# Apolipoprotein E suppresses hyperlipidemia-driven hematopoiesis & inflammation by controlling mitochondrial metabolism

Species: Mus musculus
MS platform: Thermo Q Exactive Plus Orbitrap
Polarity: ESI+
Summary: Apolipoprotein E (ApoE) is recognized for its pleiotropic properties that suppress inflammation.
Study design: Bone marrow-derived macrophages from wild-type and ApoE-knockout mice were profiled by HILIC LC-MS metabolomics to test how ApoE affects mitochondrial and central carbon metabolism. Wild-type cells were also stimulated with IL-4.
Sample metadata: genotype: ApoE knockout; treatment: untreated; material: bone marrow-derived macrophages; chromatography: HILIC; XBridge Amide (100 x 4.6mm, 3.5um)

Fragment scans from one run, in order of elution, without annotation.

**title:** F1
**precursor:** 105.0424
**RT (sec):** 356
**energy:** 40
53.245 [28]
58.411 [28]
64.016 [100]
79.294 [29]
85.128 [31]
103.298 [32]
END

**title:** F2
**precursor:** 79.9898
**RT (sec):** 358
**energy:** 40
54.506 [96]
55.097 [93]
67.696 [100]
END

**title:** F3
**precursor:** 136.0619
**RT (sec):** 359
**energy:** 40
91.054 [6]
136.062 [100]
END

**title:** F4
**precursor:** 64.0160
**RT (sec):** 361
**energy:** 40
51.556 [100]
55.115 [100]
END

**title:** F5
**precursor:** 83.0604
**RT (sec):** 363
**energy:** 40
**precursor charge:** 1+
51.586 [34]
56.050 [100]
58.018 [35]
76.225 [37]
END

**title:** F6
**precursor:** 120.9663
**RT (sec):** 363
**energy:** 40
57.675 [92]
65.726 [100]
67.916 [77]
78.489 [83]
END

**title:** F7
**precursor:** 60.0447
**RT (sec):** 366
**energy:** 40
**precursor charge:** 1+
51.376 [77]
51.498 [78]
53.943 [88]
56.403 [100]
END

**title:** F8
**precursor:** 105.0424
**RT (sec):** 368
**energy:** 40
53.856 [19]
58.600 [17]
62.060 [37]
64.016 [100]
79.236 [18]
83.214 [17]
END

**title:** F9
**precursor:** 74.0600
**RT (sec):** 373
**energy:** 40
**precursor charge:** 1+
58.065 [100]
END

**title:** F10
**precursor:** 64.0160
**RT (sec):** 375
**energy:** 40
52.108 [99]
56.088 [95]
57.452 [100]
END

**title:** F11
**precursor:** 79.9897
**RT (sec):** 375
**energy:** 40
52.153 [91]
53.970 [97]
55.753 [100]
58.678 [93]
END

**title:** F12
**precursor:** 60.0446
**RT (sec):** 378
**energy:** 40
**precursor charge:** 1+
52.789 [100]
END

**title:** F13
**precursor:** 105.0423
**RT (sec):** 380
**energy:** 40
58.368 [19]
64.016 [100]
67.665 [23]
98.227 [20]
END

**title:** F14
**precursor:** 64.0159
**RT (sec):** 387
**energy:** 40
50.027 [85]
50.616 [88]
50.877 [92]
52.183 [98]
55.087 [89]
61.267 [100]
END

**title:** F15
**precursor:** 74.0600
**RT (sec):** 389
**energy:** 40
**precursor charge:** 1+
51.061 [27]
58.065 [100]
END

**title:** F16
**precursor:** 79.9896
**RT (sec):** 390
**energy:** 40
51.284 [90]
56.021 [100]
67.193 [95]
END

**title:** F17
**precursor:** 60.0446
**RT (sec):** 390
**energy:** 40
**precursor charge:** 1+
51.649 [53]
53.352 [62]
53.749 [64]
60.045 [100]
END

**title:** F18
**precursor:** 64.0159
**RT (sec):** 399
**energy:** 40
51.690 [100]
58.130 [97]
END

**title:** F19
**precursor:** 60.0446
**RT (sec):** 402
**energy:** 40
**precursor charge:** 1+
54.665 [77]
60.045 [100]
END

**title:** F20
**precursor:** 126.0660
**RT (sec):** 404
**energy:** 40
108.045 [78]
126.066 [100]
END

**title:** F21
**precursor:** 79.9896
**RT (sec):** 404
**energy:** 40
50.600 [100]
59.851 [75]
66.353 [70]
77.812 [84]
END

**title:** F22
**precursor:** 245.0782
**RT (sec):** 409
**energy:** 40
102.968 [100]
121.905 [31]
219.075 [33]
END

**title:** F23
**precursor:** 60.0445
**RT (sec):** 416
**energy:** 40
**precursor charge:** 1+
52.908 [100]
END

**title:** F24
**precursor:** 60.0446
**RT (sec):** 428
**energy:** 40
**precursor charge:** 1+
57.185 [100]
END

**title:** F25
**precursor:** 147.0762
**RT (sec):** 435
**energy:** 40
64.927 [24]
105.954 [5]
123.964 [100]
END

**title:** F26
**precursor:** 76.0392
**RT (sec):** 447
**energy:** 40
58.065 [100]
END

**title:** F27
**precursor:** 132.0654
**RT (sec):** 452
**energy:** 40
86.096 [100]
END

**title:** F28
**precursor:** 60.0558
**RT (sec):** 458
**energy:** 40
60.045 [26]
60.056 [100]
60.081 [12]
END

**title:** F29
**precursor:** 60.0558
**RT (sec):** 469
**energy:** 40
57.970 [1]
60.056 [100]
END

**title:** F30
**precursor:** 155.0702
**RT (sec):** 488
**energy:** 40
55.054 [33]
67.054 [42]
73.076 [36]
83.086 [29]
86.096 [31]
96.922 [40]
112.076 [42]
114.066 [35]
122.929 [26]
127.075 [100]
137.071 [36]
END

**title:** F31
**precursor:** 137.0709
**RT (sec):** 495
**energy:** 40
94.065 [8]
110.060 [3]
137.071 [100]
END

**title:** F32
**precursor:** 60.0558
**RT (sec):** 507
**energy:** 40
60.045 [71]
60.056 [100]
60.064 [18]
END

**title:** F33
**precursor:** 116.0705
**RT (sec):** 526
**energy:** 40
70.065 [100]
116.071 [28]
END

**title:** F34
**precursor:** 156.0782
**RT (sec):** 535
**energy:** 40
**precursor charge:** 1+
51.124 [65]
51.386 [83]
52.347 [72]
58.065 [100]
62.083 [79]
62.481 [69]
79.675 [75]
END

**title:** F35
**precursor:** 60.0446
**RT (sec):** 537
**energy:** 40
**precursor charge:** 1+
51.044 [100]
52.296 [90]
END

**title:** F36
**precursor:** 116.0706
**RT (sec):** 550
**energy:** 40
70.065 [100]
116.071 [28]
END

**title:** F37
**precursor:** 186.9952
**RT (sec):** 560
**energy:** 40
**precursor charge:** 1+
79.320 [3]
104.677 [3]
104.992 [100]
107.818 [3]
121.581 [4]
END

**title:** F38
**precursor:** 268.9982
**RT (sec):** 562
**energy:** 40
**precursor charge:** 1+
104.992 [100]
END

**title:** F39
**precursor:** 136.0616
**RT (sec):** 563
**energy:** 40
91.054 [5]
99.998 [4]
136.062 [100]
END

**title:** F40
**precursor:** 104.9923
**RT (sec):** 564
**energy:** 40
54.321 [93]
72.204 [94]
78.428 [90]
84.566 [100]
98.729 [99]
END

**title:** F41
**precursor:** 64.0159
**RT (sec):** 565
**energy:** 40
50.606 [81]
51.136 [94]
51.214 [95]
51.241 [84]
52.646 [89]
52.979 [99]
54.388 [79]
54.956 [77]
56.023 [67]
56.252 [83]
57.535 [84]
58.883 [87]
59.038 [100]
59.899 [99]
60.476 [91]
61.314 [88]
61.798 [83]
62.049 [96]
62.119 [88]
62.435 [83]
END

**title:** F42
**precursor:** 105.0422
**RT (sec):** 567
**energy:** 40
53.286 [86]
62.120 [82]
63.627 [87]
64.016 [87]
67.840 [100]
70.680 [93]
78.159 [97]
END

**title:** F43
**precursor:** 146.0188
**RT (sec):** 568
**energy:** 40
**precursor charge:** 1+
54.912 [8]
84.397 [8]
104.523 [10]
104.992 [100]
END

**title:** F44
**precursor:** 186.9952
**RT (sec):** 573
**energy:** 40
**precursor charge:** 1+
55.420 [5]
57.749 [4]
104.992 [100]
138.952 [4]
END

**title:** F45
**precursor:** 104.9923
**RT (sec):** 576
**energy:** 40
51.322 [64]
64.946 [100]
70.244 [72]
73.847 [69]
94.307 [81]
END

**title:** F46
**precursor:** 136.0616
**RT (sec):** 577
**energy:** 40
51.863 [5]
53.643 [6]
60.105 [7]
65.814 [6]
86.836 [6]
101.764 [6]
113.341 [7]
136.062 [100]
END

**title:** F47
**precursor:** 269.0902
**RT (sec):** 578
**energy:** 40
104.992 [100]
END

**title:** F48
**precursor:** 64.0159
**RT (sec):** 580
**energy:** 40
52.854 [100]
58.849 [96]
END

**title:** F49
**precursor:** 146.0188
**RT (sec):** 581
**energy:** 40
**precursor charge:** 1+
51.798 [7]
52.214 [7]
53.970 [6]
55.285 [6]
57.473 [7]
60.744 [6]
61.186 [6]
65.173 [6]
69.548 [7]
73.135 [7]
88.781 [8]
91.679 [10]
94.436 [8]
104.992 [100]
END

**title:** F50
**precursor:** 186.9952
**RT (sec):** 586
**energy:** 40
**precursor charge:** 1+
52.966 [3]
104.992 [100]
134.092 [4]
END

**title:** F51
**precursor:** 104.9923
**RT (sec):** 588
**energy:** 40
61.733 [79]
62.335 [84]
64.016 [96]
69.755 [100]
79.259 [80]
86.635 [84]
END
